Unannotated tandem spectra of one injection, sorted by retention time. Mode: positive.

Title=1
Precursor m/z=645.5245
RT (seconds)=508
质荷比 | 相对强度
----- | -----
627.2695 | 100.0
625.2188 | 43.9
628.2229 | 22.8
626.2626 | 11.7
599.2227 | 6.4
338.1051 | 5.9
288.8740 | 5.7
615.3660 | 3.8
287.9819 | 3.8
289.9056 | 3.1
271.9846 | 3.0
600.3361 | 2.7
460.9972 | 2.5
614.0922 | 2.5
471.1360 | 2.5
339.0703 | 2.4
310.0218 | 2.3
426.0044 | 2.2
221.0039 | 2.1
END

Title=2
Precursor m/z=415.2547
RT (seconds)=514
质荷比 | 相对强度
----- | -----
119.0325 | 100.0
294.9222 | 32.8
276.9354 | 15.9
133.0353 | 15.8
120.1229 | 12.5
126.9813 | 9.9
397.9597 | 8.7
396.9356 | 8.0
395.1022 | 6.8
168.9750 | 6.4
395.8972 | 6.4
356.0530 | 5.2
295.7474 | 5.1
370.9281 | 3.7
246.9011 | 3.5
279.0549 | 2.9
152.0221 | 2.7
181.1780 | 2.6
116.9944 | 2.5
397.0749 | 2.3
251.0479 | 2.3
253.9277 | 2.0
END

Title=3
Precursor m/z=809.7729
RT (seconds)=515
质荷比 | 相对强度
----- | -----
791.2980 | 100.0
789.3823 | 28.2
792.3492 | 26.0
777.3387 | 23.6
790.3218 | 21.5
765.2938 | 19.3
747.1907 | 18.3
792.0648 | 18.0
643.2358 | 15.8
317.0820 | 13.4
679.4135 | 12.7
773.1660 | 11.1
774.2445 | 10.5
790.0474 | 9.2
633.3203 | 9.1
464.9901 | 8.7
735.3966 | 8.5
800.7720 | 8.5
771.3256 | 8.0
337.9907 | 7.9
633.0867 | 7.8
349.1414 | 7.4
617.2031 | 7.4
766.3551 | 7.3
636.3045 | 6.9
575.4283 | 6.8
411.9592 | 6.7
629.3149 | 6.7
END

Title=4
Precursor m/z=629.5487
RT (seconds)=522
质荷比 | 相对强度
----- | -----
612.2397 | 100.0
611.2922 | 94.6
291.9514 | 55.8
274.9600 | 35.6
524.1722 | 28.2
338.0810 | 27.4
273.9804 | 23.1
425.0604 | 16.7
356.1008 | 16.2
613.2015 | 15.4
601.2615 | 14.0
542.1252 | 13.5
496.2061 | 11.6
585.2499 | 11.5
494.1324 | 8.9
256.9375 | 7.9
310.0737 | 7.8
293.0413 | 7.0
209.0640 | 5.8
566.1906 | 5.5
339.0363 | 5.5
525.1383 | 5.1
602.2759 | 5.0
226.0868 | 4.6
279.9409 | 4.4
581.1962 | 4.0
497.1926 | 4.0
228.9422 | 3.4
END

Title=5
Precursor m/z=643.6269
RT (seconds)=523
质荷比 | 相对强度
----- | -----
625.2627 | 100.0
626.1929 | 31.8
599.2444 | 29.3
287.9620 | 14.1
305.9683 | 9.0
600.2565 | 6.8
494.1832 | 5.5
482.1302 | 4.6
425.1266 | 4.6
615.2514 | 4.4
338.1250 | 4.4
288.9520 | 3.6
226.1593 | 3.1
270.0027 | 2.4
356.1108 | 2.2
483.1591 | 2.2
443.1363 | 2.1
END

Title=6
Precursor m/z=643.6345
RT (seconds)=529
质荷比 | 相对强度
----- | -----
625.2563 | 100.0
626.1811 | 32.2
599.2794 | 26.0
287.9454 | 15.2
305.9463 | 11.7
600.2845 | 10.1
338.0871 | 5.6
482.1241 | 4.7
425.0757 | 4.5
494.1837 | 4.1
483.1593 | 3.2
495.1549 | 2.6
598.3049 | 2.5
615.2121 | 2.4
538.1949 | 2.4
288.9422 | 2.3
526.0950 | 2.3
356.0468 | 2.2
END

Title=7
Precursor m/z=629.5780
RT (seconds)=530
质荷比 | 相对强度
----- | -----
612.2170 | 100.0
611.2487 | 100.0
275.0004 | 44.4
291.9982 | 40.3
610.2390 | 35.6
483.1393 | 31.9
484.1372 | 30.9
524.1791 | 26.1
425.0836 | 23.7
338.0021 | 21.3
273.9818 | 18.7
601.2473 | 16.1
496.1448 | 15.6
613.2144 | 15.1
542.2358 | 14.8
609.2675 | 14.7
582.2792 | 13.0
466.1083 | 11.7
525.1400 | 11.0
510.1614 | 10.0
316.0358 | 9.6
356.0456 | 9.3
256.9300 | 9.0
585.2769 | 8.4
482.0689 | 8.4
226.2049 | 7.6
493.9833 | 6.6
272.9644 | 6.4
END

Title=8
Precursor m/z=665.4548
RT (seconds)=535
质荷比 | 相对强度
----- | -----
534.2006 | 100.0
516.1810 | 31.0
535.1658 | 29.8
621.2279 | 20.1
560.1584 | 15.3
360.0581 | 14.5
517.1648 | 11.0
443.0465 | 10.1
327.9442 | 9.7
504.1561 | 9.6
334.9023 | 9.0
637.2703 | 7.1
647.2290 | 6.8
196.9930 | 6.2
622.2570 | 6.0
561.2157 | 5.0
437.0771 | 5.0
645.0883 | 4.2
648.3136 | 3.1
461.0535 | 2.9
361.1099 | 2.8
520.1641 | 2.7
336.0041 | 2.4
444.0532 | 2.4
536.2371 | 2.2
283.9766 | 2.2
328.9372 | 2.2
351.9194 | 2.2
END

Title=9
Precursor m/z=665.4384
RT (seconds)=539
质荷比 | 相对强度
----- | -----
534.1846 | 100.0
535.1850 | 24.5
516.1768 | 21.3
621.2456 | 18.0
360.0228 | 16.8
560.1880 | 12.3
647.2670 | 11.4
517.1670 | 10.7
334.9153 | 9.4
327.9615 | 8.9
443.0561 | 8.7
504.1020 | 7.2
561.2219 | 6.8
361.0733 | 6.1
637.2640 | 6.0
437.1427 | 5.0
622.2836 | 4.9
622.9710 | 4.8
196.9636 | 4.6
332.0931 | 4.0
551.1636 | 3.9
607.3712 | 3.7
648.3318 | 3.5
644.9964 | 3.2
548.1470 | 3.1
444.0337 | 2.3
486.0875 | 2.1
END

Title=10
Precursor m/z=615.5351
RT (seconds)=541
质荷比 | 相对强度
----- | -----
598.2037 | 100.0
338.0511 | 36.5
580.1261 | 33.3
597.1951 | 26.8
599.2589 | 20.8
260.9531 | 17.4
355.0398 | 16.3
554.2064 | 14.7
339.0530 | 12.8
581.1400 | 12.2
571.2218 | 11.3
570.1729 | 10.2
310.0784 | 9.9
555.2078 | 8.7
443.0579 | 6.8
425.0486 | 6.4
243.0041 | 5.6
453.0806 | 5.3
596.3337 | 5.2
552.2287 | 5.2
264.0422 | 5.2
311.0030 | 3.9
292.0613 | 3.8
470.0244 | 3.5
595.2029 | 3.0
209.0732 | 2.8
481.0479 | 2.7
196.9494 | 2.7
END

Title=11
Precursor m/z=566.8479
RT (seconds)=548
质荷比 | 相对强度
----- | -----
547.0349 | 100.0
530.9933 | 68.3
549.0270 | 66.8
548.0343 | 37.1
424.9736 | 11.1
532.0134 | 10.2
550.0479 | 8.6
529.0739 | 7.1
513.0199 | 5.8
530.0090 | 4.6
276.9654 | 3.3
256.9860 | 2.6
END

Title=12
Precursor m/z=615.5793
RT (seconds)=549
质荷比 | 相对强度
----- | -----
598.1929 | 100.0
599.1885 | 51.1
597.2123 | 47.7
580.1304 | 37.0
338.0099 | 32.9
318.0532 | 28.1
443.1508 | 25.2
577.0845 | 19.4
556.1065 | 18.3
595.0928 | 18.2
224.8967 | 15.6
554.1345 | 15.4
354.9750 | 14.5
599.7155 | 13.6
307.8659 | 13.1
279.8657 | 12.8
511.1160 | 12.7
581.1002 | 11.4
310.0363 | 10.8
338.8446 | 10.2
526.2098 | 9.4
331.9297 | 9.4
282.8033 | 9.3
282.2092 | 9.2
209.9905 | 9.1
237.8655 | 8.7
288.9903 | 8.5
535.6787 | 8.4
END

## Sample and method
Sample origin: Fungi
Instrument: amaZon X
Preparation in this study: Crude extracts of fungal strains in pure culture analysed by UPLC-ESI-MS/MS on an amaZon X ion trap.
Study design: Crude extracts of many fungal strains isolated from plant root endosphere were profiled by UPLC-ESI-MS/MS for chemotaxonomy. Each run is a different strain in pure culture.
Method: UPLC-ESI-MS/MS, amaZon X
Setting: root endosphere isolate
Material: crude extract of pure fungal culture
Data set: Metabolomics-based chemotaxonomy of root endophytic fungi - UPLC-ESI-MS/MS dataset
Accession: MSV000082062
